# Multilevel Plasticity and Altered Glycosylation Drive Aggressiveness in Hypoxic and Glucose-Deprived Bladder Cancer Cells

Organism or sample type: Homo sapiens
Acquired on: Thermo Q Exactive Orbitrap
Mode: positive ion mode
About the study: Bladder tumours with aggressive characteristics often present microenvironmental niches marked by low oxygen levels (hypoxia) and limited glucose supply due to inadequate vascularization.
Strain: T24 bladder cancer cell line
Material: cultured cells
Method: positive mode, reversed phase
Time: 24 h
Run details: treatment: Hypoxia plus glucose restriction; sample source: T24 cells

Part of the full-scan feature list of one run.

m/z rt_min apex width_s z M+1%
185.1148 7.56 5.5e4 9 - -
206.1176 7.56 4.5e4 8 - -
496.3396 7.58 2.6e5 8 1 23
112.0183 7.58 1.9e5 184 - -
113.9705 7.58 1.1e5 28 - -
219.1955 7.58 9.9e4 8 - -
156.9908 7.60 2.5e5 196 - -
120.5278 7.60 1.1e5 108 - -
399.2642 7.60 1.1e5 83 - -
528.3084 7.60 7.6e4 5 - -
271.1149 7.60 6.8e4 13 - -
533.4543 7.60 5.3e4 20 - -
538.1627 7.60 5.0e4 24 - -
440.3733 7.62 3.0e5 8 1 33
391.7782 7.62 1.3e5 86 2 41
110.0269 7.62 7.7e4 24 - -
150.0474 7.62 7.2e4 14 - -
102.1338 7.62 7.0e4 14 - -
109.0846 7.62 6.0e4 12 - -
148.1121 7.62 5.6e4 72 - -
356.3521 7.65 9.2e4 13 - -
325.2370 7.65 9.0e4 5 - -
377.7653 7.65 5.2e4 12 - -
179.1431 7.65 4.8e4 17 - -
99.0142 7.67 9.4e4 25 - -
408.3234 7.67 8.5e4 9 - -
111.5223 7.67 6.4e4 18 - -
188.1433 7.67 6.0e4 69 - -
154.1227 7.67 5.0e4 14 - -
279.1378 7.67 5.0e4 9 - -
269.2109 7.67 4.9e4 14 - -
103.9560 7.67 4.8e4 9 - -
149.0166 7.67 4.4e4 13 - -
84.0609 7.67 4.2e4 13 - -
263.2005 7.69 1.0e5 7 - -
102.0300 7.69 9.2e4 20 - -
111.5412 7.69 9.1e4 179 - -
125.9806 7.69 7.5e4 20 - -
81.5253 7.69 6.4e4 43 - -
251.2004 7.69 5.9e4 10 - -
114.0865 7.69 5.3e4 9 - -
129.1275 7.69 5.2e4 22 - -
112.9739 7.69 4.9e4 14 - -
102.0396 7.71 1.5e5 28 - -
385.9022 7.71 6.2e4 63 - -
272.9342 7.71 5.7e4 18 - -
705.5838 7.71 5.3e4 21 - -
273.9548 7.71 5.1e4 21 - -
199.9988 7.74 9.2e4 124 - -
313.9607 7.74 7.9e4 119 - -
255.1953 7.74 6.8e4 5 - -
217.1044 7.74 5.7e4 25 - -
223.1692 7.74 4.2e4 13 - -
206.1176 7.74 4.2e4 7 - -
454.2926 7.76 2.4e5 7 - -
110.5222 7.76 2.3e5 18 - -
102.0283 7.76 1.6e5 31 - -
114.0844 7.76 1.0e5 46 - -
84.0769 7.76 9.7e4 46 - -
166.9999 7.76 9.5e4 46 - -
195.0199 7.76 7.6e4 153 - -
109.0111 7.76 7.6e4 162 - -
123.0327 7.76 5.9e4 22 - -
170.1539 7.76 5.8e4 12 - -
112.9602 7.76 5.2e4 8 - -
512.4756 7.78 9.8e4 178 - -
186.9811 7.78 8.8e4 163 - -
372.7461 7.78 7.3e4 86 - -
177.1024 7.78 4.5e4 13 - -
240.1805 7.78 4.2e4 9 - -
399.7697 7.80 2.8e5 96 - -
280.9930 7.80 1.6e5 118 - -
94.5473 7.80 1.4e5 45 - -
498.4596 7.80 5.5e4 57 - -
386.2555 7.82 1.5e5 93 - -
296.1461 7.82 9.3e4 8 - -
192.0619 7.82 5.5e4 58 - -
155.5048 7.82 5.1e4 11 - -
159.1573 7.82 4.3e4 16 - -
267.6469 7.84 2.9e5 8 - -
288.1600 7.84 2.5e5 8 2 33
149.0126 7.84 9.5e4 46 - -
174.1141 7.84 8.8e4 43 - -
580.2912 7.84 7.1e4 5 - -
102.1223 7.84 6.2e4 43 - -
296.9711 7.87 2.1e5 117 - -
327.0778 7.89 3.3e5 7 - -
136.0643 7.89 1.7e5 34 - -
400.2712 7.89 1.6e5 78 - -
109.0226 7.89 1.4e5 9 - -
98.9847 7.89 1.1e5 7 - -
211.1092 7.89 7.7e4 7 - -
109.0845 7.89 5.6e4 58 - -
214.2164 7.91 1.1e5 8 - -
537.1657 7.91 8.0e4 153 - -
168.1244 7.91 7.1e4 125 - -
413.2780 7.91 5.3e4 16 - -
136.0162 7.93 1.9e5 114 - -
398.7616 7.93 1.5e5 87 - -
238.9430 7.93 1.0e5 144 - -
309.2058 7.93 1.0e5 5 - -
440.3731 7.93 6.1e4 5 - -
167.0024 7.93 5.8e4 25 - -
166.0645 7.93 5.6e4 40 - -
125.9816 7.93 5.6e4 20 - -
144.1747 7.93 4.9e4 12 - -
186.1853 7.93 4.7e4 15 - -
279.1378 7.93 4.7e4 20 - -
533.4539 7.93 4.3e4 13 - -
385.7538 7.95 3.1e5 103 - -
280.6546 7.95 2.8e5 8 2 28
161.1073 7.95 4.8e4 11 - -
136.0047 7.98 8.2e4 12 - -
413.2661 7.98 7.3e4 86 - -
704.5227 7.98 6.2e4 16 - -
125.9486 7.98 5.1e4 28 - -
412.7773 8.00 9.4e4 97 - -
190.1590 8.00 7.9e4 123 - -
193.1588 8.00 5.8e4 49 - -
407.2579 8.00 5.6e4 8 - -
195.1744 8.00 5.6e4 54 - -
216.1747 8.00 4.9e4 21 - -
114.0590 8.00 4.4e4 24 - -
97.9973 8.00 4.2e4 15 - -
434.3390 8.02 2.2e5 16 1 26
102.0402 8.02 1.5e5 13 - -
125.9942 8.02 1.3e5 41 - -
174.1405 8.02 9.3e4 47 - -
84.0857 8.02 9.3e4 47 - -
167.0247 8.02 9.1e4 47 - -
90.5312 8.02 9.0e4 47 - -
116.0531 8.02 6.9e4 56 - -
79.0186 8.02 6.8e4 19 - -
150.0474 8.02 6.8e4 17 - -
112.9739 8.02 4.6e4 15 - -
109.0228 8.04 9.8e4 15 - -
179.1179 8.04 8.6e4 284 - -
211.1692 8.04 6.2e4 95 - -
123.0554 8.04 5.7e4 99 - -
102.0308 8.04 5.7e4 20 - -
245.0783 8.04 4.7e4 8 - -
299.2215 8.06 6.3e4 7 - -
112.0066 8.06 4.7e4 19 - -
114.0875 8.06 4.2e4 15 - -
287.1980 8.09 2.4e5 8 - -
247.2055 8.09 1.2e5 8 - -
159.1168 8.09 6.6e4 25 - -
229.1949 8.09 5.7e4 5 - -
259.6312 8.11 1.8e5 8 - -
102.0402 8.11 1.6e5 8 - -
114.0981 8.11 1.0e5 38 - -
149.0334 8.11 9.7e4 49 - -
253.2160 8.11 6.9e4 7 - -
102.1340 8.11 6.9e4 19 - -
271.2265 8.11 6.8e4 15 - -
130.1675 8.11 5.0e4 17 - -
312.3621 8.11 5.0e4 8 - -
154.1226 8.11 4.7e4 39 - -
249.1848 8.13 2.2e5 11 - -
147.0917 8.13 5.6e4 49 - -
370.3677 8.15 2.6e5 9 1 26
235.1692 8.15 1.9e5 9 - -
259.1392 8.15 9.4e4 8 - -
177.0911 8.15 4.9e4 33 - -
288.1423 8.18 1.2e5 8 - -
100.0148 8.18 5.0e4 9 - -
136.0314 8.20 3.0e5 5 - -
136.0138 8.20 2.6e5 25 - -
102.0293 8.20 1.0e5 22 - -
606.3071 8.20 8.8e4 5 - -
114.0856 8.20 6.5e4 20 - -
139.0753 8.20 5.4e4 40 - -
174.1164 8.20 5.2e4 13 - -
219.1127 8.20 4.8e4 29 - -
482.3607 8.22 1.5e5 8 - -
127.0755 8.22 9.8e4 58 - -
241.2161 8.22 9.4e4 35 - -
352.3055 8.24 3.4e5 8 - -
151.0965 8.24 3.3e5 12 - -
267.1565 8.24 2.6e5 7 - -
115.0393 8.24 1.8e5 7 - -
335.2789 8.24 1.5e5 8 - -
107.0707 8.24 1.5e5 9 - -
684.2016 8.24 3.8e4 7 - -
355.2242 8.26 3.2e5 7 - -
269.2085 8.26 3.1e5 8 - -
442.3889 8.26 3.1e5 9 1 29
171.1018 8.26 2.0e5 7 - -
264.2532 8.26 1.6e5 8 - -
313.2347 8.26 1.4e5 8 - -
89.0604 8.26 7.5e4 101 - -
178.1590 8.26 5.2e4 40 - -
145.1223 8.26 4.9e4 31 - -
329.2087 8.26 4.5e4 7 - -
114.1240 8.26 4.2e4 15 - -
81.0535 8.29 4.6e4 16 - -
167.0700 8.29 4.2e4 11 - -
207.1591 8.29 4.2e4 12 - -
206.1904 8.33 1.2e5 8 - -
272.9341 8.33 5.8e4 41 - -
